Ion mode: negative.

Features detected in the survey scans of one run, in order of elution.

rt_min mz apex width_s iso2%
11.17 134.987 1.2e1 8 -
11.18 162.980 1.5e1 8 -
11.19 218.859 9.1e0 7 -
11.20 485.273 1.2e1 3 -
11.20 112.987 1.5e1 3 -
11.20 683.445 8.7e0 3 -
11.21 187.978 1.0e1 6 -
11.23 183.016 1.4e1 3 -
11.23 476.197 4.3e0 4 -
11.24 101.939 1.4e1 7 -
11.24 187.988 1.1e1 3 -
11.26 134.893 1.2e1 3 -
11.26 145.930 1.7e1 6 -
11.26 103.922 1.3e1 15 -
11.26 197.859 7.1e0 5 -
11.27 118.927 1.2e1 5 -
11.28 216.857 1.2e1 4 -
11.28 174.867 1.1e1 4 -
11.28 123.902 6.1e0 5 -
11.29 125.873 7.6e0 7 -
11.30 146.934 1.7e1 5 -
11.30 172.863 1.6e1 4 -
11.31 564.324 6.1e0 3 -
11.31 110.949 6.1e0 4 -
11.32 112.984 1.2e1 6 -
11.33 199.850 1.5e1 3 -
11.33 134.987 1.4e1 4 -
11.33 815.487 1.3e1 8 -
11.33 143.990 8.1e0 4 -
11.34 141.931 4.1e0 3 -
11.35 297.152 2.3e1 12 -
11.35 173.870 1.4e1 5 -
11.35 126.932 7.1e0 8 -
11.36 117.928 3.0e1 8 -
11.37 118.929 1.1e1 9 -
11.37 125.876 9.1e0 3 -
11.37 145.928 1.5e1 7 -
11.37 685.454 4.1e0 3 -
11.39 144.922 3.4e1 6 -
11.39 505.250 2.2e1 4 -
11.39 126.932 7.1e0 8 -
11.40 183.011 1.9e1 6 -
11.40 128.930 1.2e1 3 -
11.40 127.872 6.6e0 10 -
11.40 352.858 5.1e0 5 -
11.41 419.781 5.1e0 5 -
11.42 156.873 4.1e0 4 -
11.42 144.924 2.9e1 8 -
11.42 174.872 1.3e1 5 -
11.43 742.460 6.1e0 5 -
11.44 100.934 5.5e1 77 -
11.44 297.154 2.5e1 7 -
11.44 134.895 1.9e1 13 -
11.44 173.934 6.1e0 3 -
11.45 146.935 1.2e1 4 -
11.45 135.906 7.1e0 5 -
11.46 102.949 3.0e1 15 -
11.46 125.876 1.3e1 5 -
11.46 119.909 6.1e0 5 -
11.47 118.996 7.7e0 6 -
11.48 146.939 1.6e1 2 -
11.48 135.901 9.1e0 5 -
11.48 172.859 8.4e0 5 -
11.48 816.478 4.1e0 4 -
11.48 183.865 4.1e0 5 -
11.48 505.264 2.1e1 8 -
11.48 118.933 1.4e1 4 -
11.48 134.991 9.1e0 4 -
11.48 564.334 8.1e0 4 -
11.49 699.369 7.1e0 3 -
11.50 101.937 1.3e1 15 -
11.51 200.858 1.2e1 3 -
11.52 118.930 1.4e1 5 -
11.52 178.978 1.4e1 6 -
11.53 136.896 9.1e0 5 -
11.53 198.868 6.1e0 3 -
11.53 265.149 6.0e1 23 -
11.53 145.933 1.9e1 9 -
11.53 741.470 1.4e1 7 -
11.53 277.150 7.6e0 5 -
11.55 206.969 2.7e1 3 -
11.55 134.986 1.6e1 4 -
11.57 112.986 1.2e1 5 -
11.58 125.872 7.3e0 4 -
11.59 136.891 8.1e0 4 -
11.60 741.452 2.0e1 6 -
11.61 103.921 1.3e1 16 -
11.61 188.857 8.6e0 6 -
11.62 134.895 2.0e1 7 -
11.62 199.851 1.9e1 7 -
11.62 183.015 1.1e1 6 -
11.63 125.930 3.4e1 31 -
11.63 187.861 7.1e0 4 -
11.63 150.913 4.1e0 5 -
11.66 144.927 2.8e1 5 -
11.66 187.976 1.0e1 5 -
11.67 146.938 1.6e1 11 -
11.67 113.927 7.1e0 4 -
11.68 297.151 2.3e1 6 -
11.69 172.867 1.4e1 7 -
